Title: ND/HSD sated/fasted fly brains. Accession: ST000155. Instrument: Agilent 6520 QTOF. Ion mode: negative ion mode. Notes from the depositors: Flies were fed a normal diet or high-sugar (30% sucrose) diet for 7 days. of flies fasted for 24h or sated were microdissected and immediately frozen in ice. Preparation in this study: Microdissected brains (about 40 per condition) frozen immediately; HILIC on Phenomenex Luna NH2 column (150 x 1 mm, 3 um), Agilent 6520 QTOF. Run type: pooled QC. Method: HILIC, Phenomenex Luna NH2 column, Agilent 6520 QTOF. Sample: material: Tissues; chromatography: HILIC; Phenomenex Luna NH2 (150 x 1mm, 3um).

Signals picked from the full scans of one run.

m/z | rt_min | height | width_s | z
210.925 | 0.90 | 2.5e3 | 69 | -
623.572 | 1.57 | 1.3e4 | 8 | -
651.603 | 1.57 | 8.0e3 | 8 | 1
595.541 | 1.57 | 5.5e3 | 9 | -
624.564 | 1.64 | 1.1e4 | 11 | 1
596.533 | 1.64 | 4.8e3 | 12 | -
697.296 | 1.65 | 2.0e4 | 11 | 1
447.134 | 1.65 | 3.0e3 | 10 | 1
564.343 | 1.67 | 9.3e3 | 12 | 1
423.327 | 1.67 | 5.9e3 | 8 | 1
580.339 | 1.67 | 4.5e3 | 10 | 1
592.581 | 1.67 | 3.1e3 | 8 | -
564.540 | 1.69 | 1.5e4 | 7 | 1
563.551 | 1.69 | 8.8e3 | 7 | -
536.509 | 1.69 | 7.4e3 | 6 | 1
535.519 | 1.69 | 4.9e3 | 6 | -
627.558 | 1.69 | 4.9e3 | 14 | 1
591.583 | 1.69 | 4.3e3 | 10 | -
366.338 | 1.69 | 3.6e3 | 7 | -
336.327 | 1.70 | 2.4e4 | 7 | 1
205.159 | 1.70 | 1.3e4 | 8 | 1
283.271 | 1.70 | 5.4e3 | 7 | -
426.358 | 1.70 | 5.0e3 | 10 | 1
308.295 | 1.70 | 3.0e3 | 6 | -
280.264 | 1.72 | 2.2e5 | 7 | 1
278.248 | 1.72 | 3.2e4 | 8 | -
600.517 | 1.72 | 1.7e4 | 8 | 1
282.277 | 1.72 | 1.3e4 | 7 | -
599.527 | 1.72 | 9.6e3 | 9 | -
300.270 | 1.72 | 7.1e3 | 7 | -
571.495 | 1.72 | 6.3e3 | 9 | -
186.113 | 1.72 | 5.3e3 | 7 | 1
573.489 | 1.72 | 5.2e3 | 8 | -
340.283 | 1.72 | 5.1e3 | 10 | -
323.234 | 1.72 | 5.1e3 | 9 | -
157.123 | 1.72 | 4.9e3 | 60 | 1
574.487 | 1.72 | 4.6e3 | 8 | 1
415.305 | 1.72 | 3.3e3 | 8 | -
402.315 | 1.72 | 3.2e3 | 5 | 1
59.015 | 1.74 | 2.6e4 | 42 | -
671.267 | 1.74 | 8.0e3 | 9 | 1
413.291 | 1.74 | 5.2e3 | 8 | 1
387.274 | 1.74 | 4.1e3 | 8 | 1
417.319 | 1.74 | 3.1e3 | 9 | -
844.595 | 1.75 | 2.9e4 | 12 | 1
341.247 | 1.75 | 5.9e3 | 8 | -
332.234 | 1.75 | 3.1e3 | 5 | 1
330.220 | 1.75 | 3.1e3 | 5 | -
816.572 | 1.77 | 4.3e4 | 10 | 1
842.585 | 1.77 | 3.7e4 | 11 | 1
840.574 | 1.77 | 2.0e4 | 9 | 1
356.281 | 1.77 | 1.6e4 | 11 | 1
790.556 | 1.77 | 1.5e4 | 9 | 1
814.559 | 1.77 | 1.2e4 | 10 | 1
354.265 | 1.77 | 1.1e4 | 11 | 1
838.559 | 1.77 | 3.3e3 | 10 | 1
788.544 | 1.79 | 5.2e3 | 9 | 1
697.477 | 1.80 | 2.5e3 | 8 | -
820.578 | 1.82 | 1.3e4 | 32 | 1
847.602 | 1.82 | 4.8e3 | 26 | -
659.510 | 1.85 | 5.9e3 | 12 | 1
688.530 | 1.85 | 4.2e3 | 5 | -
695.311 | 1.87 | 4.3e4 | 29 | 1
742.538 | 1.87 | 3.5e4 | 10 | 1
740.523 | 1.87 | 3.0e4 | 7 | 1
726.543 | 1.87 | 2.7e4 | 9 | 1
728.558 | 1.87 | 2.6e4 | 15 | 1
714.507 | 1.87 | 2.2e4 | 7 | 1
738.507 | 1.87 | 1.6e4 | 7 | 1
716.523 | 1.87 | 1.4e4 | 11 | 1
712.492 | 1.87 | 9.6e3 | 6 | 1
687.543 | 1.87 | 8.7e3 | 16 | -
736.490 | 1.87 | 3.6e3 | 7 | 1
822.582 | 1.87 | 3.0e3 | 31 | 1
340.275 | 1.95 | 4.0e3 | 4 | -
688.543 | 1.97 | 3.9e3 | 12 | 1
624.562 | 1.99 | 6.6e3 | 28 | -
564.343 | 1.99 | 6.4e3 | 28 | -
651.602 | 1.99 | 3.6e3 | 25 | 1
848.602 | 1.99 | 2.8e3 | 29 | -
623.572 | 2.00 | 5.2e3 | 25 | -
591.582 | 2.05 | 6.5e3 | 20 | 1
564.540 | 2.07 | 1.4e4 | 23 | -
563.550 | 2.07 | 9.1e3 | 21 | -
536.509 | 2.07 | 6.2e3 | 24 | 1
341.248 | 2.07 | 4.4e3 | 32 | -
366.337 | 2.07 | 3.3e3 | 24 | 1
205.159 | 2.09 | 1.5e4 | 34 | -
337.330 | 2.09 | 6.8e3 | 27 | -
571.495 | 2.09 | 6.3e3 | 32 | -
340.281 | 2.09 | 4.6e3 | 20 | -
294.243 | 2.10 | 1.1e4 | 36 | -
283.277 | 2.10 | 6.3e3 | 27 | -
535.519 | 2.10 | 4.7e3 | 22 | -
253.217 | 2.10 | 3.3e3 | 32 | -
565.541 | 2.12 | 5.6e3 | 20 | 1
312.254 | 2.12 | 3.9e3 | 41 | 1
600.516 | 2.14 | 1.8e4 | 32 | 1
599.527 | 2.14 | 1.2e4 | 30 | -
572.485 | 2.14 | 8.5e3 | 30 | 1
206.163 | 2.14 | 2.7e3 | 28 | -
385.175 | 2.14 | 2.6e3 | 41 | 1
336.327 | 2.15 | 2.6e4 | 25 | -
445.187 | 2.15 | 1.9e4 | 43 | 1
627.557 | 2.15 | 8.9e3 | 29 | 1
423.326 | 2.15 | 6.7e3 | 31 | -
421.148 | 2.15 | 5.2e3 | 37 | -
276.233 | 2.15 | 4.1e3 | 34 | -
253.092 | 2.15 | 3.1e3 | 36 | 1
295.247 | 2.15 | 2.8e3 | 31 | -
697.479 | 2.15 | 2.6e3 | 23 | -
296.259 | 2.17 | 1.7e4 | 34 | 1
279.250 | 2.17 | 1.6e4 | 28 | -
473.218 | 2.17 | 7.0e3 | 35 | 1
372.278 | 2.17 | 3.9e3 | 40 | 1
301.273 | 2.17 | 3.4e3 | 26 | -
310.239 | 2.17 | 3.3e3 | 40 | -
282.277 | 2.19 | 2.9e4 | 25 | -
308.295 | 2.19 | 3.8e3 | 26 | 1
280.265 | 2.20 | 4.8e5 | 28 | 1
150.933 | 2.20 | 5.3e3 | 32 | -
393.216 | 2.20 | 3.0e3 | 39 | -
340.236 | 2.20 | 2.6e3 | 24 | -
278.248 | 2.22 | 7.0e4 | 26 | -
300.270 | 2.22 | 1.6e4 | 30 | -
377.220 | 2.22 | 3.7e3 | 30 | -
292.228 | 2.24 | 8.6e3 | 32 | -
254.248 | 2.24 | 7.6e3 | 29 | -
152.930 | 2.27 | 3.6e3 | 31 | -
339.232 | 2.29 | 9.9e3 | 36 | -
348.230 | 2.44 | 3.0e3 | 33 | 1
332.233 | 2.44 | 2.8e3 | 33 | -
999.920 | 2.49 | 1.4e4 | 21 | 1
1033.988 | 2.49 | 5.2e3 | 21 | -
705.991 | 2.49 | 5.2e3 | 32 | -
314.269 | 2.49 | 2.9e3 | 13 | -
311.203 | 2.52 | 2.7e3 | 11 | -
154.946 | 2.54 | 1.6e4 | 14 | -
136.936 | 2.54 | 3.7e3 | 14 | -
292.890 | 2.54 | 2.9e3 | 8 | 1
232.924 | 2.54 | 2.8e3 | 11 | 1
1040.038 | 2.55 | 1.4e4 | 63 | -
1015.984 | 2.55 | 5.3e3 | 17 | -
186.973 | 2.55 | 3.7e3 | 29 | -
173.957 | 2.55 | 2.7e3 | 14 | -
966.997 | 2.57 | 6.8e4 | 17 | 1
966.001 | 2.57 | 5.9e4 | 17 | -
955.971 | 2.57 | 2.8e4 | 17 | 1
996.010 | 2.57 | 1.9e4 | 18 | 1
119.036 | 2.57 | 1.8e4 | 20 | 1
1001.919 | 2.57 | 1.5e4 | 21 | 1
982.992 | 2.57 | 1.5e4 | 17 | 1
820.574 | 2.60 | 1.2e4 | 6 | 1
846.598 | 2.60 | 6.4e3 | 7 | 1
794.549 | 2.60 | 5.8e3 | 6 | 1
793.550 | 2.60 | 4.0e3 | 7 | -
235.180 | 2.60 | 3.7e3 | 11 | -
699.496 | 2.60 | 2.8e3 | 5 | 1
766.522 | 2.60 | 2.6e3 | 7 | 1
842.582 | 2.62 | 1.5e4 | 6 | 1
233.154 | 2.62 | 9.7e3 | 5 | -
790.554 | 2.62 | 9.6e3 | 7 | 1
840.573 | 2.62 | 8.6e3 | 7 | 1
814.557 | 2.62 | 7.0e3 | 7 | 1
788.543 | 2.62 | 4.3e3 | 6 | 1
816.571 | 2.64 | 2.0e4 | 7 | 1
151.039 | 2.64 | 1.9e4 | 8 | 1
582.349 | 2.65 | 8.9e3 | 6 | 1
433.236 | 2.65 | 3.0e3 | 7 | 1
578.344 | 2.67 | 1.8e4 | 6 | 1
552.330 | 2.67 | 1.5e4 | 6 | 1
176.071 | 2.67 | 9.9e3 | 7 | -
576.331 | 2.67 | 2.6e3 | 5 | 1
435.251 | 2.67 | 2.6e3 | 5 | -
556.323 | 2.69 | 7.5e3 | 6 | 1
407.222 | 2.69 | 2.5e3 | 6 | -
564.342 | 2.72 | 9.4e3 | 5 | 1
192.066 | 2.72 | 3.0e3 | 10 | -
248.973 | 2.74 | 2.7e3 | 10 | -
264.160 | 2.79 | 4.7e3 | 5 | -
695.310 | 2.79 | 3.5e3 | 7 | 1
756.590 | 2.84 | 2.4e4 | 8 | 1
728.560 | 2.85 | 6.5e5 | 7 | 1
726.545 | 2.85 | 4.8e5 | 7 | 1
754.575 | 2.85 | 2.1e4 | 8 | 1
770.571 | 2.85 | 7.3e3 | 7 | 1
768.554 | 2.85 | 4.3e3 | 7 | 1
772.582 | 2.85 | 2.8e3 | 8 | 1
742.540 | 2.87 | 7.4e5 | 7 | 1
702.543 | 2.87 | 3.6e4 | 7 | 1
700.527 | 2.87 | 1.3e4 | 8 | 1
724.526 | 2.87 | 5.5e3 | 7 | 1
277.217 | 2.87 | 3.5e3 | 8 | -
281.254 | 2.87 | 3.4e3 | 8 | -
740.524 | 2.89 | 5.3e5 | 6 | 1
716.523 | 2.89 | 2.8e5 | 7 | 1
738.508 | 2.89 | 2.5e5 | 7 | 1
698.512 | 2.89 | 8.6e3 | 8 | 1
720.504 | 2.89 | 8.5e3 | 7 | 1
279.233 | 2.89 | 8.0e3 | 8 | -
714.509 | 2.90 | 3.4e5 | 6 | 1
712.492 | 2.90 | 1.3e5 | 7 | 1
736.492 | 2.90 | 4.1e4 | 7 | 1
734.477 | 2.90 | 6.9e3 | 7 | 1
710.476 | 2.90 | 6.6e3 | 7 | 1
688.492 | 2.92 | 3.1e4 | 7 | 1
686.476 | 2.92 | 1.6e4 | 7 | 1
660.461 | 2.94 | 3.4e3 | 7 | 1
580.339 | 3.00 | 4.5e3 | 8 | 1
635.410 | 3.04 | 2.5e3 | 8 | 1
281.264 | 3.05 | 3.1e3 | 17 | -
473.305 | 3.07 | 4.3e3 | 8 | 1
687.544 | 3.12 | 8.1e4 | 12 | 1
685.527 | 3.17 | 8.1e3 | 14 | 1
583.366 | 3.17 | 4.2e3 | 9 | 1
659.512 | 3.20 | 5.7e4 | 13 | 1
657.496 | 3.24 | 1.4e4 | 14 | 1
555.335 | 3.24 | 5.1e3 | 9 | 1
207.069 | 3.25 | 1.3e4 | 453 | 1
631.481 | 3.27 | 2.3e4 | 13 | 1
285.099 | 3.30 | 3.0e3 | 404 | -
629.465 | 3.32 | 3.4e3 | 12 | 1
327.265 | 3.37 | 8.2e3 | 16 | 1
715.528 | 3.47 | 2.6e3 | 24 | -
466.330 | 3.50 | 1.6e4 | 13 | 1
480.308 | 3.54 | 3.0e4 | 13 | 1
800.544 | 3.55 | 2.1e4 | 15 | 1
786.564 | 3.55 | 1.9e4 | 14 | 1
784.549 | 3.55 | 1.4e4 | 14 | 1
798.528 | 3.57 | 1.6e4 | 13 | 1
281.250 | 3.57 | 4.2e3 | 15 | 1
478.293 | 3.59 | 8.2e4 | 13 | 1
774.528 | 3.60 | 9.3e3 | 14 | 1
796.513 | 3.60 | 7.2e3 | 14 | 1
804.399 | 3.64 | 2.7e3 | 12 | 1
476.278 | 3.65 | 8.0e4 | 14 | 1
772.513 | 3.65 | 1.1e4 | 14 | 1
770.502 | 3.65 | 4.8e3 | 12 | 1
279.233 | 3.65 | 3.9e3 | 14 | -
498.260 | 3.65 | 2.6e3 | 14 | 1
489.277 | 3.67 | 3.0e3 | 15 | -
452.277 | 3.69 | 2.5e4 | 14 | 1
474.264 | 3.70 | 2.3e4 | 14 | 1
788.973 | 3.70 | 2.6e3 | 12 | 1
715.515 | 3.70 | 2.6e3 | 47 | -
450.262 | 3.74 | 4.7e4 | 14 | 1
253.216 | 3.74 | 2.6e3 | 14 | -
349.241 | 3.75 | 2.8e3 | 9 | 1
473.282 | 3.82 | 7.8e3 | 13 | -
335.225 | 3.84 | 3.8e3 | 14 | 1
395.249 | 3.87 | 4.3e3 | 15 | 1
653.300 | 3.87 | 2.5e3 | 16 | -
421.226 | 3.89 | 2.9e4 | 15 | 1
321.210 | 3.90 | 1.3e4 | 15 | 1
465.304 | 3.90 | 1.2e4 | 15 | 1
439.273 | 3.90 | 3.2e3 | 14 | 1
351.221 | 3.92 | 5.0e3 | 14 | 1
451.450 | 3.94 | 4.6e3 | 18 | -
485.282 | 3.95 | 3.7e5 | 15 | 1
425.257 | 3.99 | 7.2e3 | 17 | 1
337.205 | 4.02 | 1.5e4 | 15 | 1
469.284 | 4.02 | 4.4e3 | 19 | 1
513.309 | 4.02 | 2.5e3 | 18 | 1
381.232 | 4.04 | 1.2e4 | 17 | 1
307.194 | 4.04 | 8.2e3 | 16 | 1
773.530 | 4.05 | 1.3e4 | 18 | -
771.517 | 4.09 | 3.2e4 | 17 | 1
411.242 | 4.09 | 4.1e3 | 20 | -
293.179 | 4.10 | 7.2e4 | 14 | 1
769.501 | 4.10 | 1.9e4 | 16 | 1
423.420 | 4.10 | 9.2e3 | 16 | 1
409.405 | 4.10 | 2.6e3 | 18 | -
745.504 | 4.12 | 2.6e4 | 16 | 1
747.516 | 4.12 | 1.3e4 | 16 | 1
323.190 | 4.12 | 7.2e3 | 18 | -
767.486 | 4.12 | 4.3e3 | 18 | -
409.403 | 4.14 | 2.8e3 | 9 | 1
367.216 | 4.15 | 6.2e3 | 15 | 1
353.200 | 4.17 | 1.9e4 | 17 | 1
441.252 | 4.17 | 5.9e3 | 16 | -
455.269 | 4.17 | 2.6e3 | 19 | 1
397.226 | 4.19 | 1.1e4 | 16 | -
743.496 | 4.19 | 9.3e3 | 11 | 1
717.502 | 4.19 | 2.7e3 | 12 | -
309.174 | 4.20 | 2.4e4 | 15 | 1
719.486 | 4.22 | 5.6e3 | 17 | 1
349.205 | 4.22 | 3.7e3 | 13 | -
395.389 | 4.24 | 1.6e4 | 20 | 1
341.200 | 4.24 | 2.8e3 | 8 | -
398.229 | 4.24 | 2.5e3 | 15 | -
279.163 | 4.25 | 9.8e3 | 18 | 1
339.199 | 4.30 | 2.8e4 | 19 | 1
381.373 | 4.30 | 5.0e3 | 19 | 1
265.148 | 4.34 | 1.4e5 | 16 | 1
393.373 | 4.35 | 8.1e3 | 17 | 1
439.112 | 4.35 | 3.2e3 | 16 | 1
367.358 | 4.40 | 5.4e4 | 18 | 1
325.184 | 4.44 | 1.0e5 | 19 | 1
743.538 | 4.44 | 3.3e3 | 47 | -
499.148 | 4.47 | 3.8e3 | 19 | 1
303.200 | 4.50 | 2.4e4 | 19 | 1
353.342 | 4.52 | 4.4e3 | 19 | 1
313.168 | 4.54 | 7.0e3 | 18 | 1
215.032 | 4.55 | 1.4e4 | 85 | 1
248.972 | 4.55 | 4.6e3 | 104 | -
183.011 | 4.55 | 4.3e3 | 26 | -
485.133 | 4.55 | 4.3e3 | 19 | 1
311.168 | 4.59 | 1.1e5 | 17 | 1
339.326 | 4.59 | 4.7e4 | 18 | 1
277.169 | 4.72 | 3.3e3 | 24 | 1
325.309 | 4.72 | 2.7e3 | 12 | 1
297.153 | 4.74 | 4.2e4 | 19 | 1
130.087 | 4.74 | 3.6e4 | 46 | -
276.171 | 4.74 | 8.7e3 | 23 | -
471.119 | 4.74 | 2.6e3 | 15 | 1
310.152 | 4.75 | 2.8e3 | 32 | -
275.168 | 4.80 | 4.7e4 | 23 | -
311.295 | 4.82 | 1.5e4 | 23 | -
449.132 | 4.89 | 5.1e3 | 24 | -
312.298 | 4.89 | 4.3e3 | 21 | -
131.090 | 4.92 | 3.0e3 | 42 | -
297.278 | 4.99 | 4.4e3 | 25 | 1
309.279 | 4.99 | 3.6e3 | 20 | 1
365.264 | 5.12 | 2.8e3 | 17 | 1
283.264 | 5.15 | 5.8e5 | 21 | 1
379.251 | 5.15 | 1.8e4 | 20 | 1
377.235 | 5.24 | 5.4e3 | 23 | 1
281.248 | 5.25 | 2.0e5 | 23 | 1
321.211 | 5.27 | 1.1e4 | 23 | 1
270.251 | 5.27 | 4.7e3 | 23 | -
269.248 | 5.35 | 2.3e4 | 25 | -
1041.041 | 5.39 | 4.4e3 | 9 | -
375.220 | 5.39 | 3.0e3 | 24 | -
279.233 | 5.42 | 1.3e5 | 25 | 1
861.547 | 5.42 | 6.0e4 | 33 | -
862.551 | 5.47 | 2.5e4 | 31 | 1
351.220 | 5.47 | 1.0e4 | 29 | -
255.233 | 5.49 | 3.9e5 | 26 | 1
267.233 | 5.49 | 6.0e3 | 24 | -
352.222 | 5.52 | 3.1e3 | 29 | -
859.534 | 5.54 | 1.6e5 | 33 | 1
881.515 | 5.54 | 2.7e3 | 34 | 1
277.217 | 5.60 | 3.7e4 | 27 | 1
857.519 | 5.62 | 1.3e5 | 36 | 1
253.217 | 5.64 | 9.5e4 | 30 | -
834.522 | 5.69 | 1.8e4 | 37 | -
835.532 | 5.70 | 1.7e4 | 39 | 1
254.221 | 5.72 | 1.8e4 | 28 | -
242.221 | 5.72 | 2.8e3 | 35 | -
855.503 | 5.74 | 3.9e4 | 35 | 1
248.972 | 5.74 | 3.3e3 | 92 | -
349.205 | 5.74 | 2.6e3 | 33 | 1
293.179 | 5.75 | 1.4e4 | 32 | 1
241.217 | 5.79 | 1.7e4 | 29 | -
854.491 | 5.79 | 3.3e3 | 35 | -
833.518 | 5.80 | 3.8e4 | 37 | -
831.502 | 5.84 | 2.1e4 | 37 | 1
853.487 | 5.84 | 6.4e3 | 37 | -
809.512 | 5.85 | 2.8e3 | 31 | 1
829.487 | 5.90 | 4.7e3 | 38 | 1
635.295 | 5.90 | 3.0e3 | 33 | 1
807.502 | 5.92 | 1.1e4 | 37 | 1
805.486 | 6.04 | 6.2e3 | 37 | 1
324.192 | 6.07 | 3.9e3 | 31 | -
227.202 | 6.09 | 5.9e5 | 33 | 1
116.071 | 6.10 | 1.0e4 | 50 | 1
323.189 | 6.12 | 1.7e4 | 33 | -
309.203 | 6.12 | 3.1e3 | 31 | 1
341.108 | 6.17 | 3.6e4 | 143 | -
728.558 | 6.19 | 2.7e3 | 142 | -
225.185 | 6.25 | 7.1e3 | 35 | 1
199.168 | 6.30 | 3.1e3 | 9 | -
447.133 | 6.32 | 4.7e3 | 35 | -
179.055 | 6.34 | 4.0e3 | 54 | -
247.041 | 6.34 | 2.9e3 | 26 | -
213.185 | 6.39 | 2.9e3 | 34 | -
114.056 | 6.57 | 3.3e4 | 50 | -
203.082 | 6.57 | 1.9e4 | 28 | 1
164.071 | 6.57 | 1.8e4 | 40 | 1
299.258 | 6.57 | 3.6e3 | 44 | -
247.042 | 6.59 | 3.3e3 | 71 | -
115.062 | 6.85 | 3.2e3 | 42 | -
456.171 | 6.85 | 3.2e3 | 70 | -
199.170 | 6.95 | 1.4e4 | 41 | -
148.043 | 7.07 | 1.9e4 | 54 | 1
377.085 | 7.09 | 2.6e4 | 109 | -
378.088 | 7.22 | 4.1e3 | 103 | -
379.081 | 7.25 | 1.1e4 | 110 | 1
342.112 | 7.25 | 5.9e3 | 130 | -
490.159 | 7.25 | 5.8e3 | 47 | 1
401.129 | 7.27 | 1.8e4 | 131 | 1
363.090 | 7.32 | 4.3e3 | 125 | 1
247.043 | 7.79 | 2.9e3 | 30 | -
339.228 | 7.90 | 5.9e3 | 21 | -
171.139 | 8.02 | 6.3e3 | 17 | 1
210.098 | 8.14 | 3.0e3 | 14 | -
551.210 | 8.15 | 4.5e3 | 15 | 1
383.060 | 8.17 | 1.2e4 | 14 | 1
209.095 | 8.19 | 3.0e4 | 14 | -
421.166 | 8.20 | 3.9e3 | 13 | 1
